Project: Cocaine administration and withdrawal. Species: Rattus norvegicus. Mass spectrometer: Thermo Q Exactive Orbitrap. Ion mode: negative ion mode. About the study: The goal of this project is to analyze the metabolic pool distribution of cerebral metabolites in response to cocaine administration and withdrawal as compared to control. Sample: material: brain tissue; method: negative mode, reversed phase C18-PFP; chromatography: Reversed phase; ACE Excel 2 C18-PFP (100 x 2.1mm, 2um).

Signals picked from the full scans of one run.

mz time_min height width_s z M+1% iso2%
536.4 5.61 4.3e4 5 - - -
368.1 5.61 3.9e4 3 - - -
447.7 5.61 3.0e4 6 - - -
324.2 5.61 2.5e4 2 - - -
795.7 5.61 1.6e4 1 - - -
87.0 5.61 1.2e4 2 - - -
320.4 5.61 1.2e4 5 - - -
903.1 5.62 5.1e4 3 - - -
877.4 5.62 4.8e4 5 1 82 -
263.3 5.62 4.2e4 3 - - -
800.5 5.62 3.7e4 4 1 61 -
232.2 5.62 3.1e4 2 - - -
552.3 5.62 3.0e4 3 - - -
969.5 5.62 2.3e4 2 - - -
519.5 5.62 1.1e4 2 - - -
371.2 5.62 9.7e3 2 - - -
539.4 5.62 9.1e3 2 - - -
632.2 5.63 4.9e4 2 - - -
323.2 5.63 4.7e4 2 - - -
926.8 5.63 2.2e4 3 - - -
459.4 5.63 1.7e4 5 - - -
790.9 5.63 1.6e4 1 - - -
731.9 5.63 1.4e4 3 - - -
472.0 5.63 1.3e4 3 - - -
758.6 5.63 1.0e4 3 - - -
214.3 5.63 9.2e3 2 - - -
93.0 5.63 7.2e3 3 - - -
908.2 5.63 7.1e3 3 - - -
548.1 5.63 4.1e4 2 - - -
655.3 5.63 4.0e4 6 - - -
599.6 5.63 2.6e4 1 - - -
761.5 5.63 2.0e4 5 - - -
798.2 5.63 1.9e4 3 - - -
357.1 5.63 1.6e4 4 - - -
431.3 5.63 1.6e4 2 - - -
352.4 5.63 1.2e4 2 - - -
736.6 5.63 9.8e3 4 - - -
624.3 5.63 9.3e3 3 - - -
461.4 5.64 4.7e4 2 - - -
952.4 5.64 3.5e4 1 - - -
901.4 5.64 3.3e4 3 - - -
683.8 5.64 2.5e4 2 - - -
672.6 5.64 2.3e4 4 - - -
773.4 5.64 2.3e4 1 - - -
799.2 5.64 2.1e4 2 - - -
171.1 5.64 1.9e4 3 - - -
848.3 5.64 1.8e4 2 - - -
205.2 5.64 1.3e4 3 - - -
909.4 5.64 1.2e4 3 - - -
941.9 5.64 1.1e4 3 - - -
340.2 5.64 9.0e3 4 - - -
954.9 5.64 8.1e3 2 - - -
265.2 5.64 7.1e3 4 - - -
693.4 5.64 6.5e3 4 - - -
890.4 5.65 3.5e4 6 - - -
641.0 5.65 3.5e4 2 1 58 -
415.2 5.65 1.9e4 1 - - -
509.5 5.65 1.8e4 8 - - -
313.2 5.65 1.7e4 1 - - -
596.3 5.65 1.7e4 4 - - -
865.8 5.65 1.6e4 2 - - -
926.3 5.65 1.6e4 3 - - -
951.3 5.65 1.3e4 1 - - -
928.1 5.65 1.3e4 5 - - -
85.0 5.65 1.2e4 6 - - -
441.4 5.65 1.1e4 3 - - -
449.3 5.65 1.0e4 3 - - -
700.8 5.65 9.8e3 6 - - -
342.3 5.65 9.4e3 2 - - -
341.4 5.65 9.3e3 4 - - -
794.5 5.65 9.2e3 4 - - -
743.6 5.65 8.0e3 5 - - -
658.2 5.65 3.9e4 3 - - -
661.1 5.65 3.7e4 4 - - -
995.3 5.65 2.8e4 1 - - -
899.3 5.65 2.5e4 2 - - -
897.9 5.65 2.2e4 1 - - -
675.6 5.65 2.1e4 6 - - -
855.4 5.65 2.0e4 2 - - -
610.9 5.65 1.8e4 5 - - -
387.3 5.65 1.6e4 2 - - -
761.9 5.65 1.6e4 3 - - -
690.6 5.65 1.6e4 2 - - -
669.5 5.65 1.5e4 1 - - -
680.4 5.65 1.4e4 3 - - -
399.4 5.65 1.1e4 2 - - -
811.5 5.65 1.0e4 4 - - -
939.8 5.65 9.3e3 3 - - -
816.5 5.65 7.6e3 3 - - -
521.3 5.65 7.1e3 5 - - -
543.7 5.66 4.2e4 2 - - -
523.5 5.66 1.9e4 1 - - -
404.5 5.66 1.9e4 4 - - -
656.3 5.66 1.9e4 9 - - -
668.2 5.66 1.8e4 3 - - -
982.1 5.66 1.6e4 3 - - -
608.5 5.66 1.4e4 3 - - -
462.3 5.66 1.2e4 5 - - -
864.1 5.66 1.2e4 5 - - -
598.2 5.66 1.0e4 3 - - -
